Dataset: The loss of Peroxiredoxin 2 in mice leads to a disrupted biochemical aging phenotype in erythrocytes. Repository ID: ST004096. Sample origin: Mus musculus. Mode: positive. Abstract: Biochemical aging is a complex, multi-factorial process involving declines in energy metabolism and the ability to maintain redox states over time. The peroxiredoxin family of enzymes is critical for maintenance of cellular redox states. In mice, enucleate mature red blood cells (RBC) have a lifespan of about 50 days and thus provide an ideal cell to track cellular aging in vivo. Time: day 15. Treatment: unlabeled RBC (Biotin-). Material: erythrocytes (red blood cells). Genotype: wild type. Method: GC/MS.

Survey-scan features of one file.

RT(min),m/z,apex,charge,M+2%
14.72,166.2,5.4e5,-,-
14.72,139.2,4.9e5,-,-
14.72,218.3,4.5e5,-,-
14.72,112.2,4.5e5,-,-
14.72,358.3,4.2e5,-,-
14.72,152.2,4.2e5,-,-
14.72,98.1,4.2e5,-,-
14.72,167.2,3.9e5,-,-
14.72,178.2,3.8e5,-,-
14.72,138.1,3.5e5,-,-
14.72,464.5,3.4e5,1,15
14.72,99.1,3.4e5,-,-
14.72,449.4,3.4e5,1,15
14.72,151.2,9.5e5,-,-
14.72,165.2,8.2e5,-,-
14.72,124.2,7.3e5,-,-
14.72,136.2,5.5e5,-,-
14.72,153.2,4.6e5,-,-
14.72,204.2,4.1e5,-,-
14.72,125.2,9.2e5,-,-
14.72,206.2,7.3e5,-,-
14.72,127.1,7.1e5,-,-
14.72,341.1,5.5e5,-,-
14.72,126.2,4.8e5,-,-
14.72,221.3,4.5e5,-,-
14.72,457.4,3.4e5,-,-
14.72,192.2,3.3e5,-,-
14.73,129.0,2.1e7,1,21
14.73,329.4,1.4e7,1,3
14.73,73.0,1.3e7,1,-
14.73,368.4,7.8e6,1,4
14.73,75.0,7.7e6,-,-
14.73,95.1,6.4e6,1,24
14.73,119.1,6.1e6,-,-
14.73,121.1,5.7e6,1,-
14.73,57.1,5.5e6,1,8
14.73,353.4,5.2e6,1,8
14.73,145.2,5.2e6,-,-
14.73,55.1,4.9e6,-,-
14.73,81.1,4.8e6,-,-
14.73,69.1,4.8e6,-,-
14.73,107.1,4.8e6,-,-
14.73,71.1,4.3e6,-,-
14.73,93.1,3.9e6,-,-
14.73,133.1,3.9e6,-,-
14.73,328.4,3.8e6,-,-
14.73,91.1,3.6e6,-,-
14.73,159.1,3.6e6,-,-
14.73,120.1,3.6e6,-,-
14.73,109.1,3.5e6,-,-
14.73,147.1,3.4e6,-,-
14.73,143.2,2.9e6,-,-
14.73,67.1,2.8e6,-,-
14.73,213.2,2.7e6,-,-
14.73,135.1,2.7e6,-,-
14.73,247.3,2.7e6,1,7
14.73,255.3,2.6e6,1,11
14.73,161.2,2.6e6,-,-
14.73,79.1,2.5e6,-,-
14.73,83.1,2.4e6,1,26
14.73,160.2,2.3e6,-,-
14.73,458.4,2.2e6,1,14
14.73,123.1,2.1e6,-,-
14.73,117.1,2.1e6,-,-
14.73,173.2,1.9e6,-,-
14.73,146.2,1.7e6,-,-
14.73,149.2,1.7e6,-,-
14.73,275.3,1.6e6,1,-
14.73,217.2,1.6e6,-,-
14.73,203.2,1.6e6,-,-
14.73,327.4,1.6e6,-,-
14.73,163.2,1.5e6,-,-
14.73,132.2,1.5e6,-,-
14.73,144.2,1.4e6,-,-
14.73,94.1,1.4e6,-,-
14.73,108.2,1.3e6,-,-
14.73,72.2,1.3e6,-,-
14.73,199.2,1.3e6,-,-
14.73,134.1,1.2e6,-,-
14.73,111.1,1.2e6,-,-
14.73,158.2,1.2e6,-,-
14.73,92.1,1.1e6,-,-
14.73,175.2,1.1e6,-,-
14.73,219.3,1.1e6,-,-
14.73,189.2,1.1e6,-,-
14.73,77.1,1.1e6,-,-
14.73,326.4,1.0e6,-,-
14.73,177.2,1.0e6,-,-
14.73,148.2,1.0e6,-,-
14.73,157.1,1.0e6,-,-
14.73,155.1,1.0e6,-,-
14.73,201.2,1.0e6,-,-
14.73,443.4,1.0e6,1,15
14.73,193.2,1.0e6,-,-
14.73,215.2,9.9e5,-,-
14.73,127.9,9.0e5,-,-
14.73,171.2,9.0e5,-,-
14.73,137.2,8.9e5,-,-
14.73,56.2,8.8e5,-,-
14.73,233.2,8.8e5,1,24
